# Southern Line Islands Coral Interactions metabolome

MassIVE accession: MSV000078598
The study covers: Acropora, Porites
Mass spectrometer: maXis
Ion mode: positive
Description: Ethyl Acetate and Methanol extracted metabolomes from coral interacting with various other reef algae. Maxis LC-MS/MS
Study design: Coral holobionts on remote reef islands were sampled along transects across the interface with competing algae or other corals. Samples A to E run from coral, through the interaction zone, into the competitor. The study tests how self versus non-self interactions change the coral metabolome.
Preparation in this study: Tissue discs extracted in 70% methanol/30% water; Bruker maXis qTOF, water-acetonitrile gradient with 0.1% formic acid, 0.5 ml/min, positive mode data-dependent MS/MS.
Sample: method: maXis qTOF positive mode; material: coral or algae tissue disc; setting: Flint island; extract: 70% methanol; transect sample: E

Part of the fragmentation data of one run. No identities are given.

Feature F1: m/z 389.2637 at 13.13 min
msms = [(295.213,999),(215.120,867),(329.170,848),(387.209,848),(275.166,810),(158.963,735),(301.128,735),(387.234,735),(206.117,716),(255.153,716),(329.139,716),(184.110,697),(299.055,697),(319.160,679),(271.147,660),(332.190,660),(196.790,566),(126.830,528)]

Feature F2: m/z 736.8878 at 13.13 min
msms = [(226.951,999),(271.078,901),(430.913,892),(514.905,553),(253.072,473),(362.923,464),(521.161,446),(352.903,428),(587.872,428),(227.951,419),(237.148,419),(603.073,401),(158.963,392),(325.064,384),(395.051,384),(566.892,384),(230.246,375),(669.214,375)]

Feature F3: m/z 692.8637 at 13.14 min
msms = [(226.950,999),(216.922,311),(158.964,258),(352.897,232),(218.920,200),(420.885,193),(284.918,171),(294.938,162),(690.792,150),(185.113,133),(430.909,133),(502.869,133),(187.090,130),(645.466,128),(125.101,118),(519.308,116),(176.977,113),(226.994,113)]

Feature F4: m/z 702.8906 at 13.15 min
msms = [(226.951,999),(362.925,245),(158.963,183),(430.911,160),(294.938,124),(227.956,69),(363.926,44),(364.937,31),(699.478,31),(228.951,26),(295.943,22),(699.607,21),(379.203,21),(193.085,20),(349.185,20),(352.902,20),(456.870,20),(292.167,20)]

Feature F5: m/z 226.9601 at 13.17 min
msms = [(162.993,999),(90.975,518),(171.096,509),(198.104,472),(158.975,453),(168.066,453),(172.096,444),(207.041,398),(212.112,398),(65.969,370),(148.977,370),(176.985,361),(163.983,351),(197.002,351),(225.139,351),(107.067,333),(122.962,296),(119.054,278)]

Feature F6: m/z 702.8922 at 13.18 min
msms = [(430.912,999),(362.926,722),(226.950,619),(566.885,175),(498.898,171),(294.939,162),(431.920,91),(432.917,89),(363.925,79),(634.882,69),(499.898,59),(158.967,55),(242.929,48),(289.133,43),(514.119,43),(227.954,43),(286.085,43),(433.223,42)]

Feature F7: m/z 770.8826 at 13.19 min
msms = [(226.951,999),(362.926,664),(430.912,398),(294.939,165),(158.964,104),(184.078,102),(498.901,102),(363.924,97),(228.951,67),(227.955,60),(634.879,59),(263.167,56),(430.973,55),(566.891,52),(115.088,37),(157.109,37),(157.933,37),(203.971,37)]

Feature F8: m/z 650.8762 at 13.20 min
msms = [(226.948,999),(242.925,695),(446.883,459),(158.960,444),(310.909,362),(378.899,309),(263.825,270),(262.904,265),(312.917,217),(450.860,217),(259.155,212),(583.881,208),(647.433,203),(106.947,198),(244.925,193),(274.034,193),(300.091,193),(339.132,193)]

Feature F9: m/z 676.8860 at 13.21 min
msms = [(226.946,999),(336.917,934),(242.921,749),(158.958,694),(508.872,546),(362.918,527),(133.091,509),(101.052,435),(350.262,426),(184.082,416),(362.382,416),(663.545,416),(197.060,407),(233.164,407),(325.049,407),(275.146,398),(123.050,389),(391.206,370)]

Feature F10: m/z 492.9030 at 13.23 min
msms = [(288.923,999),(220.931,573),(491.318,339),(428.880,230),(376.097,222),(381.800,211),(389.256,189),(472.793,189),(281.101,185),(363.793,181),(491.266,177),(350.136,170),(183.136,166),(257.189,166),(330.860,166),(367.962,162),(449.007,155),(460.287,155)]

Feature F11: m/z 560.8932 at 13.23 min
msms = [(220.933,999),(288.921,841),(115.079,280),(332.734,260),(158.958,250),(541.344,250),(509.849,245),(292.909,240),(282.899,235),(558.283,229),(364.912,219),(428.959,219),(226.948,214),(337.230,214),(401.046,209),(418.870,204),(191.132,199),(290.919,199)]

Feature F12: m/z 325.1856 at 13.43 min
msms = [(263.907,999),(127.052,452),(245.891,418),(235.886,401),(123.044,376),(212.866,376),(234.952,367),(270.992,367),(143.001,359),(223.853,359),(265.185,359),(126.051,350),(210.878,341),(280.200,333),(231.045,307),(164.075,299),(227.887,290),(307.163,290)]
